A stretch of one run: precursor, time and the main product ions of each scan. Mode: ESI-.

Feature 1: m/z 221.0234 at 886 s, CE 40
(221.0238, 100%) (89.0028, 14%) (88.0065, 3%) (177.0166, 3%) (135.9513, 2%)

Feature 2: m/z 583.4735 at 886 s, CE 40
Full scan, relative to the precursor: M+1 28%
(302.2772, 100%) (302.3164, 63%) (174.8053, 31%) (278.2335, 30%) (214.9626, 29%) (70.8958, 28%) (68.0241, 26%)

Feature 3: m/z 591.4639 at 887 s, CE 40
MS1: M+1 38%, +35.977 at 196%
(78.9597, 100%) (449.1783, 60%) (255.2362, 57%) (52.9992, 52%) (455.4354, 51%) (56.8976, 50%) (50.9399, 45%)

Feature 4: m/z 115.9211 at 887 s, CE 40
(115.9210, 100%) (99.9261, 39%)

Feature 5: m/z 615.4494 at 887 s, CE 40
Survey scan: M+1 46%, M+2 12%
(279.2338, 100%)

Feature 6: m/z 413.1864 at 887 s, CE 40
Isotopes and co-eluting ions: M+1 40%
(168.9635, 100%) (154.9479, 19%) (413.1886, 11%) (186.9739, 8%) (302.3030, 6%) (381.1598, 6%) (133.0099, 5%) (279.2343, 5%)

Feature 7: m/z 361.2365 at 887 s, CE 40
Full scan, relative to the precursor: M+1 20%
(279.2337, 100%) (361.2376, 24%) (59.0141, 19%)

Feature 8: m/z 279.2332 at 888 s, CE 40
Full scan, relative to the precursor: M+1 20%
(279.2337, 100%) (279.1597, 1%) (279.3286, 1%)

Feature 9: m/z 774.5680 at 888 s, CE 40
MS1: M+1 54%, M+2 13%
(480.3105, 100%) (279.2339, 90%) (255.2338, 89%) (78.9593, 14%) (224.0688, 7%)

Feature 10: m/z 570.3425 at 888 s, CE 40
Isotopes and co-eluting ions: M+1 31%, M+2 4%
(152.9961, 100%) (78.9593, 88%) (409.2380, 61%) (255.2342, 54%) (483.2505, 21%) (435.2542, 15%) (302.3042, 10%) (180.0194, 8%) (96.9693, 6%) (151.8245, 6%)

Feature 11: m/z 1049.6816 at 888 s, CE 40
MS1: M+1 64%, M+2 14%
(480.3104, 100%) (255.2338, 94%) (78.9593, 15%) (224.0697, 8%) (554.3471, 5%)

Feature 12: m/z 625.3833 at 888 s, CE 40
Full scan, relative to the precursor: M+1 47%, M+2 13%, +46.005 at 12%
(381.1602, 100%) (363.1498, 34%) (625.3821, 21%) (365.1282, 8%) (210.9561, 6%) (115.9209, 5%)

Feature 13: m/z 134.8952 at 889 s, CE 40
(134.8951, 100%) (99.9261, 6%) (117.9196, 1%) (87.0750, 1%) (101.1360, 1%) (86.0715, 1%)

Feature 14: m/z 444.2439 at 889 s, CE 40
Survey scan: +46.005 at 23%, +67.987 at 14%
(444.2453, 100%) (221.0304, 4%) (73.0210, 3%) (126.8332, 3%)

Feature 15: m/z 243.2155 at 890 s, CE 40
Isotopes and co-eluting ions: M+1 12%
(243.2156, 100%) (142.9252, 15%) (227.1844, 11%) (141.9290, 6%) (168.1748, 2%) (89.0434, 2%) (85.0648, 2%)

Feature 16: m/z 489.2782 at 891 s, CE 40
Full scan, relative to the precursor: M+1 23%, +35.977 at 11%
(283.1113, 100%) (302.2855, 9%) (267.0793, 7%) (131.0140, 6%)

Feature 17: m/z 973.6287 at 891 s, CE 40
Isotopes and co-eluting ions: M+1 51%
(281.2495, 100%) (478.2947, 91%) (78.9593, 24%) (302.2839, 12%) (125.0492, 6%) (576.1916, 6%) (108.0806, 6%)

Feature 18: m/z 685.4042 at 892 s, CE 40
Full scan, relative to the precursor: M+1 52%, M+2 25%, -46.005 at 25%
(381.1605, 100%) (625.3842, 68%) (363.1492, 31%) (423.1169, 9%) (78.9595, 9%) (210.9570, 7%) (459.1340, 6%) (302.2974, 6%) (365.1316, 6%) (441.1233, 6%)

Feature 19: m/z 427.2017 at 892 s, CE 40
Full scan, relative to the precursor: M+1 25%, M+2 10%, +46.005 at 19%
(182.9791, 100%) (168.9634, 58%) (427.2013, 29%) (395.1772, 27%) (154.9482, 18%) (363.1507, 11%) (302.2769, 9%) (138.9530, 7%) (302.3117, 6%) (220.9785, 6%)

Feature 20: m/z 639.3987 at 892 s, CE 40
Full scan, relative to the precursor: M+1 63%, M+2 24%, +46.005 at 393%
(395.1751, 100%) (363.1503, 38%) (639.4041, 27%) (78.9591, 26%) (579.2017, 25%) (379.1449, 9%) (302.3053, 5%) (458.5060, 5%) (409.2552, 5%) (269.1692, 4%)

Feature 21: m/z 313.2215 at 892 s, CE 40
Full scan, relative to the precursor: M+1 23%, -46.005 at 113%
(313.2198, 100%) (279.2341, 79%) (302.2892, 62%) (149.1197, 21%) (189.9359, 20%) (129.9018, 17%) (262.2673, 17%)

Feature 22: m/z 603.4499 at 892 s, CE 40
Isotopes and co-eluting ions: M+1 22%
(267.2335, 100%) (59.0140, 16%) (427.9074, 15%) (55.0662, 14%)

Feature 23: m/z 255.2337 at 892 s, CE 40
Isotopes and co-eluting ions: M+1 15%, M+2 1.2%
(255.2335, 100%) (255.1568, 1%) (255.1651, 1%) (255.2842, 1%) (255.2953, 1%)

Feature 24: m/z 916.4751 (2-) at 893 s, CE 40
(916.4741, 100%) (290.0866, 31%) (1542.8451, 20%) (302.2763, 17%) (302.3161, 12%) (842.5657, 10%) (283.2673, 9%) (516.2220, 7%) (713.0518, 7%) (548.6350, 6%)

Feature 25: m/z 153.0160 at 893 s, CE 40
(133.0098, 100%) (78.9593, 48%) (153.0163, 17%) (96.9701, 6%)

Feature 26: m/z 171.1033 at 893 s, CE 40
(171.1031, 100%) (110.9213, 7%)

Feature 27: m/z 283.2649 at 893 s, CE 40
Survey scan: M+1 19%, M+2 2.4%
(283.2650, 100%) (283.1113, 3%) (283.3407, 1%) (283.1687, 1%)

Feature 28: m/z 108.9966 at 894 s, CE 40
(76.9703, 100%) (108.9964, 36%) (94.9809, 26%) (60.9752, 8%) (90.9861, 8%)

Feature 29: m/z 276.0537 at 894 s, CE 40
(131.0142, 100%) (130.0175, 88%) (145.0297, 51%) (276.0529, 36%) (204.7906, 26%)

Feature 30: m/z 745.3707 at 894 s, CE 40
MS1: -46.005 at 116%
(685.3426, 100%) (302.3065, 92%) (501.0941, 75%) (587.8260, 34%) (73.1029, 30%)

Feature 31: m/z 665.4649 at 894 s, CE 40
(302.2925, 100%) (125.9563, 73%) (129.8891, 71%) (202.9913, 67%)

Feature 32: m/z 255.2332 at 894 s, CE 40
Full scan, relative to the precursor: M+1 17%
(255.2336, 100%) (255.2971, 1%) (255.1528, 1%) (255.2844, 1%)

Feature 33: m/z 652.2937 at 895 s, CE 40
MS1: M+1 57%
(115.9211, 100%) (130.9446, 53%) (302.2808, 7%) (78.9587, 5%) (255.2328, 5%) (149.1129, 5%) (578.0594, 5%) (592.5663, 5%) (566.5697, 4%)

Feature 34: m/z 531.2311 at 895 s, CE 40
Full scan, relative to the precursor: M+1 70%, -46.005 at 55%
(73.0144, 100%) (364.0278, 96%) (76.0712, 88%)

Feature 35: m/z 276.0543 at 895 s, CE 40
(131.0143, 100%) (130.0177, 65%) (232.0471, 31%) (144.0331, 29%) (145.0295, 27%) (234.1236, 25%)

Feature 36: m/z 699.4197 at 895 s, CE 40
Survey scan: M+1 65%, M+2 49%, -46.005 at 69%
(395.1754, 100%) (101.1366, 68%) (639.4008, 66%) (59.9636, 49%)

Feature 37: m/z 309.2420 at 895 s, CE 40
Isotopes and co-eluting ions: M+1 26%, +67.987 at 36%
(255.2337, 100%) (309.2408, 14%) (295.2259, 13%)

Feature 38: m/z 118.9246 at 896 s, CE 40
(118.9246, 100%) (101.9244, 4%) (99.9260, 2%) (64.0486, 1%)

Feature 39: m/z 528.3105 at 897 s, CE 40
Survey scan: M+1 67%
(331.2641, 100%) (528.3076, 59%) (302.3109, 38%) (78.9591, 35%) (302.2691, 26%) (140.0121, 16%) (340.3421, 14%) (139.1416, 14%)

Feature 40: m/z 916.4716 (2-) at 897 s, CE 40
(916.4764, 100%) (290.0888, 14%) (842.5671, 12%) (1542.8289, 8%) (1531.6852, 7%) (678.1254, 7%) (283.2635, 7%) (282.0623, 7%) (1666.9496, 7%) (1311.9514, 6%)

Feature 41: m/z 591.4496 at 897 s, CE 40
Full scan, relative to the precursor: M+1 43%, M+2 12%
(255.2338, 100%)

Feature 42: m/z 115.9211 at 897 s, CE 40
(115.9210, 100%) (99.9261, 38%)

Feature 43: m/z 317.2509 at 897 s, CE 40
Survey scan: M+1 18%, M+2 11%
(317.2473, 100%) (302.2862, 58%) (116.9291, 49%) (129.8975, 32%)

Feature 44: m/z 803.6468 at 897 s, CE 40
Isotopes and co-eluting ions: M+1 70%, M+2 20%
(255.2337, 100%)

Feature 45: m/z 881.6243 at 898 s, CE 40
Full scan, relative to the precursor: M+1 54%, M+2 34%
(381.1603, 100%) (625.3827, 86%) (363.1511, 40%) (365.1298, 11%) (302.2809, 8%) (210.9556, 7%) (255.2345, 6%) (381.1037, 4%)

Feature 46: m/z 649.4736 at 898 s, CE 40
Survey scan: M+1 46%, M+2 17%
(255.2336, 100%) (302.2920, 6%)

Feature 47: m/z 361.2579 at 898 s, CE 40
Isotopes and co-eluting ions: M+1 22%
(105.0174, 100%) (255.2334, 63%) (302.2974, 16%) (104.0218, 13%) (104.9964, 8%) (69.8876, 8%) (142.0107, 8%) (175.1733, 8%) (74.0049, 7%)

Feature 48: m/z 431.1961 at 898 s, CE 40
(255.2336, 100%) (431.1962, 71%) (59.0140, 66%) (175.0229, 18%) (117.9191, 8%) (116.9206, 8%) (115.9210, 8%) (404.1706, 7%) (116.9292, 7%) (90.9339, 6%)

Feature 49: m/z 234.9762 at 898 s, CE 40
(59.0140, 100%) (207.9521, 5%) (234.9779, 4%)

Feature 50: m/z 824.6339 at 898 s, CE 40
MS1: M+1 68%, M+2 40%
(255.2336, 100%) (824.6356, 99%) (256.2373, 14%) (302.2855, 9%) (284.1098, 5%) (78.9595, 5%) (539.4670, 4%) (150.0161, 4%)

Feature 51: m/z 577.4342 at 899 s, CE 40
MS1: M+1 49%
(255.2339, 100%)

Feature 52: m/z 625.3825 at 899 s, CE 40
(381.1601, 100%) (363.1498, 32%) (625.3841, 24%) (365.1278, 10%) (369.2449, 6%) (210.9551, 6%) (255.2345, 5%) (131.0139, 4%)

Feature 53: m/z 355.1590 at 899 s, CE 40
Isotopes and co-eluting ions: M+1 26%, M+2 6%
(116.9289, 100%) (355.1592, 95%) (99.9262, 51%) (115.9211, 29%) (117.0369, 6%)

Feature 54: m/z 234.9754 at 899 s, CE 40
(59.0140, 100%) (103.0019, 5%)

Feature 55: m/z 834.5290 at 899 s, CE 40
(283.2648, 100%) (78.9593, 63%) (152.9962, 53%) (419.2584, 50%) (747.4977, 46%) (302.2953, 33%) (437.2657, 13%) (327.2326, 10%) (72.0528, 8%) (462.5172, 8%)

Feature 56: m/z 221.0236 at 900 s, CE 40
(221.0237, 100%) (89.0026, 13%) (177.0177, 3%) (87.0067, 3%) (203.0132, 2%) (107.0132, 1%) (88.0061, 1%) (201.0188, 1%) (133.0094, 1%) (178.0149, 1%)

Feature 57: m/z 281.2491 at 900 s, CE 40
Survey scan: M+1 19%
(281.2487, 100%) (58.0301, 1%)

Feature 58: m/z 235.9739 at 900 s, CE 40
(59.0140, 100%) (191.9843, 9%) (235.9741, 5%)

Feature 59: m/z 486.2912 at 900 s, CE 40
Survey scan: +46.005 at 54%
(130.0177, 100%) (131.0141, 39%) (302.2862, 8%) (129.0213, 6%)

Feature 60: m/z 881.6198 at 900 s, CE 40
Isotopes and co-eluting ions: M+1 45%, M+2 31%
(381.1604, 100%) (625.3823, 72%) (363.1500, 35%) (302.3008, 11%) (365.1288, 8%) (210.9566, 6%) (255.2347, 6%) (625.2751, 5%)

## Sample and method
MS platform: Thermo Q Exactive HF hybrid Orbitrap
Run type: pooled QC
This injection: material: Brain cortex; chromatography: Reversed phase; Thermo Hypersil GOLD aQ (100 x 2.1mm,1.9um)
Data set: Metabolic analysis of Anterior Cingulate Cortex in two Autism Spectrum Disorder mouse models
